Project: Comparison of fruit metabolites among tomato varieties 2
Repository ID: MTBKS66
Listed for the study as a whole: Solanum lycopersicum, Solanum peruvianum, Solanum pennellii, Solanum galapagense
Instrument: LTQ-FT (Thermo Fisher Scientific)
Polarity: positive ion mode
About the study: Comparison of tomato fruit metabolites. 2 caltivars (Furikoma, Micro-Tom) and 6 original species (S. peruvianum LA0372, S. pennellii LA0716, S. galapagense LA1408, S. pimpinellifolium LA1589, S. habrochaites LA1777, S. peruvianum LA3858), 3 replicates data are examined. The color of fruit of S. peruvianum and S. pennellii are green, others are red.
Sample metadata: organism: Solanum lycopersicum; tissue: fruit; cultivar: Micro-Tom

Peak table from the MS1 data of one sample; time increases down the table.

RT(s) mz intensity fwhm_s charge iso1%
1346 971.449 2.2e4 11 - -
1346 786.368 1.6e4 11 - -
1347 956.191 5.7e4 9 - -
1347 785.766 5.7e4 9 - -
1347 195.088 1.2e4 39 - -
1349 833.984 7.4e4 9 - -
1349 1043.227 6.0e4 7 - -
1349 1042.227 3.5e4 7 - -
1351 249.206 3.5e4 41 - -
1351 489.141 2.0e4 9 - -
1353 451.125 6.9e4 9 - -
1353 224.186 1.4e4 34 - -
1353 451.118 9.1e3 16 - -
1353 380.043 6.1e3 37 - -
1355 819.972 4.8e4 6 - -
1355 820.573 3.0e4 7 - -
1355 818.415 1.4e4 16 - -
1355 380.038 8.2e3 18 - -
1356 808.367 6.0e4 7 - -
1356 820.372 4.2e4 7 - -
1356 820.172 3.1e4 14 - -
1356 1010.207 2.6e4 7 - -
1356 269.812 1.1e4 17 - -
1358 1010.460 7.0e4 7 2 122
1358 809.368 5.8e4 11 - -
1358 1011.210 5.1e4 9 - -
1358 517.135 3.0e4 9 - -
1358 239.212 1.4e4 41 - -
1358 359.751 1.3e4 24 - -
1358 359.743 1.0e4 24 - -
1358 540.936 5.8e3 15 - -
1360 449.202 7.7e4 9 - -
1360 290.142 1.2e4 26 - -
1360 540.622 7.5e3 11 - -
1362 469.355 2.0e4 39 - -
1362 199.030 9.2e3 37 - -
1364 376.034 5.7e4 154 - -
1364 541.282 2.1e4 13 - -
1366 540.613 5.4e4 44 - -
1366 294.264 1.2e4 30 - -
1368 810.398 2.7e4 41 2 80
1368 1118.727 2.3e4 39 1 81
1368 570.340 2.1e4 8 - -
1368 269.809 1.0e4 11 - -
1370 609.270 7.0e4 37 - -
1370 198.185 1.5e4 17 - -
1370 741.355 1.2e4 11 - -
1370 540.604 9.0e3 31 3 143
1372 224.186 1.5e4 28 - -
1372 308.001 1.4e4 48 - -
1372 207.159 1.1e4 24 - -
1375 513.190 1.4e4 9 - -
1375 818.414 1.2e4 20 - -
1375 810.379 1.2e4 17 - -
1375 324.207 1.0e4 13 - -
1377 379.039 6.1e4 18 - -
1377 610.274 2.5e4 46 - -
1377 1123.682 1.1e4 46 - -
1379 249.206 2.8e4 20 - -
1379 143.118 1.2e4 26 - -
1381 266.233 3.2e4 41 - -
1381 533.302 3.1e4 7 - -
1381 380.028 2.3e4 26 - -
1381 457.156 2.3e4 7 - -
1381 705.335 1.7e4 7 - -
1381 239.212 1.3e4 18 - -
1381 470.357 8.6e3 11 - -
1381 810.450 8.2e3 35 - -
1383 457.201 3.7e4 9 - -
1383 1102.704 2.2e4 130 - -
1384 540.948 5.0e4 42 - -
1384 143.118 1.3e4 9 - -
1384 377.038 1.2e4 24 - -
1386 810.883 1.1e4 26 - -
1388 679.301 6.7e4 7 - -
1390 1094.739 4.9e4 14 - -
1393 1094.454 3.0e4 10 - -
1395 1092.665 6.1e4 9 2 161
1395 359.750 4.6e4 12 - -
1395 359.745 4.2e4 12 - -
1395 1093.822 2.7e4 9 - -
1397 539.620 4.9e4 14 - -
1397 1495.771 4.4e4 14 - -
1397 269.810 3.7e4 16 - -
1397 215.848 3.2e4 10 - -
1398 1093.938 5.3e4 12 - -
1398 1456.635 3.8e4 10 3 289
1398 269.813 2.7e4 17 - -
1402 235.184 2.6e4 14 - -
1404 1107.967 6.5e4 5 - -
1404 1108.218 5.8e4 7 - -
1404 1216.542 4.7e4 7 - -
1404 266.233 3.7e4 15 - -
1404 1477.008 3.0e4 5 - -
1404 1476.340 3.0e4 8 - -
1405 249.206 3.2e4 44 - -
1407 435.137 3.7e4 10 - -
1407 1092.952 1.6e4 6 - -
1407 239.212 1.5e4 12 - -
1408 143.118 1.2e4 12 - -
